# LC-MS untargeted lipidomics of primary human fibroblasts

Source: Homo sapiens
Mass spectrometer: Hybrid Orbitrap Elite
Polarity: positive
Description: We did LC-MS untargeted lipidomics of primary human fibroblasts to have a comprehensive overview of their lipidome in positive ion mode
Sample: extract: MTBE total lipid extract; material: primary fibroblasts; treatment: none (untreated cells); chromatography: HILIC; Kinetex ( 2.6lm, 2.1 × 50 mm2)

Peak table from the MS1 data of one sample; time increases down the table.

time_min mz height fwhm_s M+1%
2.63 427.378 9.5e3 14 -
2.63 686.200 6.6e3 18 -
2.63 367.267 6.4e3 8 -
2.63 446.347 6.1e3 35 -
2.63 547.399 4.9e3 12 -
2.63 295.211 3.7e3 5 -
2.64 408.368 8.1e3 31 -
2.64 356.191 7.5e3 34 -
2.64 642.457 7.2e3 23 -
2.64 350.326 6.1e3 14 -
2.64 836.771 5.9e3 28 -
2.64 501.398 5.8e3 12 -
2.64 668.646 5.0e3 13 -
2.64 314.269 5.0e3 6 -
2.64 571.439 4.9e3 7 -
2.65 512.430 9.2e3 13 -
2.65 336.311 8.2e3 53 -
2.65 459.351 7.9e3 24 -
2.65 460.327 7.2e3 32 -
2.65 357.264 6.6e3 32 -
2.65 848.770 6.0e3 4 -
2.65 403.325 5.8e3 8 -
2.65 543.408 5.1e3 7 -
2.65 624.447 4.6e3 10 -
2.65 344.034 4.6e3 15 -
2.67 338.150 5.9e3 6 -
2.67 668.473 5.9e3 14 -
2.67 878.817 5.1e3 14 -
2.67 658.453 4.6e3 21 -
2.67 760.219 4.4e3 4 -
2.68 399.068 9.5e3 4 -
2.68 528.410 7.4e3 25 -
2.68 598.468 6.9e3 7 -
2.68 488.394 6.6e3 5 -
2.68 217.162 5.8e3 7 -
2.68 352.306 5.4e3 7 -
2.68 557.445 5.2e3 7 -
2.68 417.301 4.3e3 6 -
2.69 262.074 9.2e3 32 -
2.69 233.071 6.9e3 20 -
2.69 582.593 6.7e3 26 -
2.69 529.429 6.4e3 7 -
2.69 558.436 5.8e3 8 -
2.69 314.233 5.7e3 11 -
2.69 417.340 5.1e3 7 -
2.69 558.364 5.1e3 5 -
2.69 864.802 4.7e3 10 -
2.69 319.284 4.6e3 7 -
2.69 369.300 4.2e3 9 -
2.69 535.838 4.1e3 8 -
2.71 273.167 8.9e3 7 -
2.71 280.263 8.5e3 26 -
2.71 824.771 6.8e3 32 -
2.71 400.218 6.4e3 11 -
2.71 386.290 6.2e3 29 -
2.71 600.447 4.9e3 5 -
2.71 470.420 4.8e3 6 -
2.72 205.086 7.2e3 21 -
2.72 301.141 7.1e3 15 -
2.72 237.233 6.2e3 21 -
2.72 401.345 5.6e3 11 -
2.72 656.437 4.7e3 6 -
2.74 672.526 1.2e4 7 -
2.74 678.479 6.6e3 25 -
2.74 588.410 6.4e3 17 -
2.74 360.274 6.3e3 16 -
2.74 219.174 5.7e3 4 -
2.74 546.363 5.6e3 13 -
2.74 337.274 4.5e3 11 -
2.74 284.207 4.3e3 7 -
2.74 417.377 3.8e3 9 -
2.75 472.327 1.2e4 23 -
2.75 442.316 6.6e3 15 -
2.75 368.243 6.0e3 13 -
2.75 838.786 5.9e3 8 -
2.75 450.321 5.7e3 29 -
2.75 720.020 4.9e3 4 -
2.75 612.483 4.2e3 7 -
2.75 469.392 4.1e3 9 -
2.76 327.253 6.5e3 7 -
2.76 372.223 4.3e3 5 -
2.78 364.342 6.4e3 21 -
2.78 741.098 6.3e3 3 -
2.78 612.181 5.5e3 8 -
2.78 235.225 5.0e3 5 -
2.78 287.077 4.1e3 18 -
2.79 526.431 8.4e3 16 53
2.79 371.279 6.2e3 30 -
2.79 445.408 5.8e3 19 -
2.79 339.345 5.5e3 23 -
2.79 413.362 5.3e3 5 -
2.80 610.624 1.0e4 69 -
2.80 501.398 6.2e3 13 -
2.80 299.258 5.7e3 6 -
2.80 833.241 5.7e3 7 -
2.80 382.927 5.0e3 7 -
2.80 207.159 4.9e3 12 -
2.82 638.656 8.4e3 21 -
2.82 488.394 6.6e3 4 -
2.82 368.264 5.9e3 12 -
2.82 616.405 4.7e3 7 -
2.82 902.818 4.3e3 10 -
2.83 488.358 8.5e3 7 -
2.83 476.322 7.9e3 74 -
2.83 570.473 7.7e3 16 -
2.83 295.212 6.5e3 7 -
2.83 408.245 5.2e3 6 -
2.83 344.316 5.2e3 6 -
2.85 722.511 1.2e4 9 -
2.85 206.243 1.1e4 8 -
2.85 405.263 8.8e3 26 -
2.85 251.248 6.4e3 15 -
2.85 526.446 6.1e3 5 -
2.85 572.379 5.4e3 7 -
2.85 279.232 4.9e3 7 -
2.86 498.415 1.2e4 34 -
2.86 586.431 1.1e4 19 -
2.86 228.196 8.8e3 70 -
2.86 640.478 6.9e3 10 -
2.86 458.420 6.7e3 15 -
2.86 383.279 6.2e3 18 -
2.86 571.440 6.2e3 9 -
2.86 558.363 5.5e3 7 -
2.86 335.279 5.3e3 11 -
2.86 488.322 4.8e3 9 -
2.87 472.400 1.2e4 23 -
2.87 530.405 1.1e4 21 -
2.87 388.306 1.1e4 22 -
2.87 451.815 9.0e3 7 -
2.87 626.427 8.4e3 7 -
2.87 284.331 8.4e3 26 -
2.87 540.389 8.1e3 16 -
2.87 682.488 7.7e3 100 -
2.87 495.814 6.8e3 18 -
2.87 400.097 6.8e3 18 -
2.87 456.405 6.7e3 7 -
2.87 507.423 6.4e3 33 -
2.87 794.724 5.8e3 9 -
2.87 574.395 5.8e3 23 -
2.87 630.458 4.9e3 7 -
2.87 340.212 4.8e3 8 -
2.87 670.489 4.2e3 5 -
2.89 237.233 7.9e3 35 -
2.89 640.442 7.8e3 7 -
2.89 344.280 7.6e3 30 -
2.89 471.387 7.6e3 26 -
2.89 600.447 7.5e3 25 -
2.89 614.426 7.3e3 20 -
2.89 306.300 7.1e3 42 -
2.89 614.463 6.9e3 16 -
2.89 474.379 6.0e3 17 -
2.89 443.356 5.8e3 13 -
2.89 388.269 5.1e3 18 -
2.89 670.453 4.4e3 9 -
2.89 253.180 4.3e3 7 -
2.90 516.389 1.1e4 13 -
2.90 493.408 1.1e4 7 -
2.90 628.442 8.5e3 24 -
2.90 560.379 6.4e3 19 -
2.90 848.771 6.4e3 13 -
2.90 684.505 6.3e3 7 -
2.90 500.467 6.2e3 8 -
2.90 610.468 6.0e3 16 -
2.90 341.269 6.0e3 4 -
2.90 487.346 5.7e3 16 -
2.90 516.426 5.5e3 15 -
2.90 490.337 5.4e3 10 -
2.90 478.353 4.9e3 14 -
2.90 890.818 4.9e3 6 -
2.91 612.447 9.1e3 12 -
2.91 353.252 7.6e3 20 -
2.91 252.997 7.0e3 7 -
2.91 448.291 6.2e3 24 -
2.91 558.436 5.7e3 7 -
2.91 228.232 5.6e3 5 -
2.91 515.413 5.5e3 7 -
2.91 613.553 5.2e3 36 -
2.91 656.437 4.4e3 7 -
2.91 200.201 3.9e3 10 -
2.93 363.293 1.2e4 18 -
2.93 852.802 8.1e3 2 -
2.93 526.374 6.6e3 17 -
2.93 445.335 5.9e3 7 -
2.93 325.143 5.8e3 8 -
2.93 878.818 5.3e3 11 -
2.93 445.371 4.6e3 13 -
2.94 295.227 6.3e3 11 -
2.94 299.258 5.7e3 12 -
2.94 472.436 5.6e3 28 -
2.94 344.035 5.5e3 9 -
2.94 518.368 4.9e3 13 -
2.96 256.176 1.0e4 6 -
2.96 530.368 8.9e3 49 -
2.96 401.345 5.8e3 11 -
2.96 226.180 5.7e3 21 -
2.96 204.123 5.6e3 5 -
2.97 584.416 1.1e4 28 -
2.97 298.222 8.4e3 14 -
2.97 515.377 7.5e3 11 -
2.97 790.589 5.0e3 5 -
2.97 513.837 4.0e3 11 -
2.98 440.358 1.0e4 44 -
2.98 544.420 8.7e3 35 -
2.98 283.175 6.8e3 11 -
2.98 602.426 6.3e3 24 -
2.98 586.395 6.1e3 38 -
2.98 477.368 5.8e3 26 -
2.98 526.837 4.9e3 6 -
3.00 598.431 1.0e4 18 -
3.00 452.394 9.5e3 48 -
3.00 582.436 9.4e3 35 -
3.00 570.457 7.9e3 12 -
3.00 598.468 7.5e3 16 -
3.00 864.802 6.9e3 18 -
3.00 851.789 6.6e3 7 -
3.00 473.366 6.5e3 16 -
3.00 327.253 6.0e3 12 -
3.00 301.141 5.7e3 16 -
3.00 433.331 5.4e3 10 -
3.00 451.361 5.1e3 23 -
3.00 277.143 5.0e3 10 -
3.00 340.212 5.0e3 9 -
3.00 372.223 4.1e3 10 -
3.01 280.162 1.0e4 7 -
3.01 654.458 9.8e3 12 -
3.01 372.066 8.3e3 6 -
3.01 710.519 7.4e3 19 -
3.01 640.442 7.0e3 6 -
3.01 448.350 6.8e3 14 -
3.01 234.134 6.4e3 10 -
3.01 417.377 5.6e3 16 -
3.01 513.398 4.7e3 12 -
3.02 568.421 8.2e3 23 -
3.02 626.463 8.0e3 30 -
3.02 470.420 7.0e3 6 -
3.02 399.366 6.0e3 10 -
3.02 223.988 5.4e3 5 -
3.02 488.394 4.9e3 9 -
3.02 766.532 4.7e3 7 -
3.02 1146.335 4.2e3 21 -
3.04 716.552 9.3e3 9 -
3.04 360.274 8.9e3 4 -
3.04 402.094 8.2e3 20 -
3.04 526.431 8.1e3 14 -
3.04 486.415 8.0e3 25 -
3.04 850.786 7.8e3 8 -
3.04 515.413 6.2e3 16 -
3.04 450.321 6.1e3 12 -
3.04 378.358 5.7e3 9 -
3.04 364.342 5.4e3 12 -
3.04 644.437 5.1e3 8 -
3.05 350.327 6.8e3 30 -
3.05 526.374 6.7e3 12 -
3.05 738.550 6.5e3 21 -
3.05 368.264 6.0e3 7 -
3.05 415.361 5.2e3 18 -
3.07 557.424 1.0e4 12 -
3.07 542.441 9.6e3 34 -
3.07 472.327 7.6e3 6 -
3.07 640.478 6.5e3 10 -
3.07 459.351 6.4e3 18 -
3.07 207.159 6.2e3 8 -
3.07 616.405 4.9e3 18 -
3.07 234.185 4.7e3 8 -
3.07 214.253 4.5e3 7 -
3.08 544.384 8.4e3 26 -
3.08 540.447 8.1e3 16 -
3.08 558.436 7.1e3 14 -
3.08 624.447 5.9e3 8 -
3.08 358.332 5.6e3 12 -
3.08 429.340 5.6e3 45 -
3.08 612.483 5.4e3 15 -
3.08 572.452 4.8e3 7 -
3.08 339.345 4.7e3 9 -
3.08 796.739 3.9e3 4 -
3.08 323.258 3.8e3 6 -
3.09 596.452 7.5e3 29 -
3.09 488.358 6.9e3 3 -
3.09 392.373 6.0e3 4 -
3.09 528.353 5.1e3 5 -
3.11 206.243 1.0e4 11 -
3.11 572.416 8.8e3 74 45
3.11 392.243 4.6e3 8 -
3.11 270.316 4.2e3 15 -
3.11 354.249 4.1e3 12 -
3.11 322.259 3.6e3 5 -
3.12 527.413 7.0e3 10 -
3.12 225.196 6.6e3 69 -
3.12 852.801 6.1e3 11 -
3.12 324.274 5.1e3 5 -
3.12 602.390 4.7e3 7 -
3.13 304.285 1.1e4 5 -
3.13 540.389 6.9e3 10 -
3.13 833.241 6.1e3 22 -
3.13 297.243 5.9e3 4 -
3.13 652.478 4.0e3 20 -
3.13 907.260 3.6e3 7 -
3.15 528.410 7.1e3 21 -
3.15 441.332 5.6e3 7 -
3.15 1503.273 4.2e3 7 -
3.15 422.384 4.0e3 16 -
3.15 331.169 3.6e3 7 -
3.16 570.457 1.0e4 12 -
3.16 598.468 6.5e3 9 -
3.16 537.165 6.3e3 7 -
3.16 668.474 5.6e3 7 -
3.16 834.239 5.4e3 10 -
3.16 723.514 4.5e3 6 -
3.17 502.374 1.0e4 25 -
3.17 660.489 9.0e3 5 -
3.17 458.420 7.9e3 6 -
3.17 572.437 7.7e3 11 -
3.17 668.646 5.6e3 7 -
3.17 352.306 5.1e3 7 -
3.17 219.174 4.2e3 9 -
3.17 532.384 4.2e3 6 -
3.19 277.910 9.0e3 14 -
3.19 314.233 8.1e3 27 -
3.19 400.097 7.7e3 10 -
3.19 295.227 6.3e3 8 -
3.19 373.220 5.8e3 6 -
3.19 224.128 5.5e3 23 -
3.19 474.379 5.1e3 7 -
3.19 336.275 5.1e3 10 -
3.19 457.436 4.7e3 7 -
3.19 224.201 4.2e3 16 -
3.20 665.628 1.1e4 14 -
3.20 388.394 1.1e4 39 -
3.20 810.558 8.6e3 17 -
3.20 445.408 6.3e3 9 -
3.20 556.457 6.2e3 4 -
3.20 685.203 5.7e3 14 -
3.20 244.191 5.6e3 7 -
3.22 766.532 9.6e3 9 -
3.22 478.353 6.6e3 12 -
3.22 316.212 6.3e3 17 -
3.22 582.473 6.0e3 8 -
3.22 401.346 5.9e3 7 -
3.22 386.082 4.4e3 6 -
3.23 223.217 8.7e3 16 -
3.23 614.484 7.8e3 22 -
3.23 429.377 5.6e3 7 -
3.23 678.479 5.5e3 12 -
3.23 446.311 4.8e3 21 -
3.23 277.144 4.0e3 8 -
3.24 723.531 1.2e4 25 -
3.24 296.259 1.1e4 15 -
3.24 568.457 7.3e3 24 -
3.24 280.264 6.8e3 5 -
3.24 314.269 6.3e3 19 -
3.24 738.550 5.9e3 12 -
3.24 443.356 5.2e3 4 -
3.24 458.311 5.0e3 16 -
3.24 781.581 4.7e3 7 -
3.24 324.238 4.4e3 7 -
3.26 760.578 1.0e4 22 -
3.26 290.269 8.2e3 28 -
3.26 456.405 7.6e3 13 -
3.26 416.233 7.1e3 23 -
3.26 334.166 6.9e3 27 -
3.26 436.400 6.6e3 14 -
3.26 628.499 6.1e3 37 -
3.26 200.238 5.7e3 9 -
3.26 344.243 4.8e3 7 -
3.26 445.335 4.0e3 6 -
3.27 287.078 9.6e3 19 -
3.27 251.248 8.1e3 12 -
3.27 878.818 6.6e3 9 -
3.27 662.608 6.4e3 12 -
3.27 266.248 5.6e3 11 -
3.27 620.489 5.4e3 7 -
3.27 474.343 4.9e3 10 -
3.27 369.125 4.4e3 13 -
3.28 312.363 6.5e3 6 -
3.28 378.358 6.2e3 7 -
3.28 672.526 5.9e3 20 -
3.28 497.358 5.0e3 7 -
3.28 457.327 4.8e3 7 -
3.28 524.452 4.6e3 7 -
3.30 751.562 1.2e4 21 -
3.30 368.243 9.0e3 21 -
3.30 382.259 7.5e3 7 -
3.30 427.317 6.6e3 21 -
3.30 640.615 6.1e3 11 -
3.30 645.498 5.9e3 10 -
3.30 284.961 5.4e3 7 -
3.30 811.561 5.2e3 6 -
3.30 284.171 3.7e3 7 -
3.31 317.194 9.1e3 21 -
3.31 370.280 9.0e3 7 -
3.31 389.251 8.3e3 9 -
3.31 382.317 6.6e3 18 -
3.31 486.452 6.2e3 6 -
3.31 346.138 5.8e3 6 -
3.31 237.170 5.6e3 11 -
3.31 546.400 4.1e3 5 -
3.33 342.249 1.2e4 9 -
3.33 479.392 1.0e4 36 -
3.33 305.157 1.0e4 6 -
3.33 402.358 8.6e3 21 -
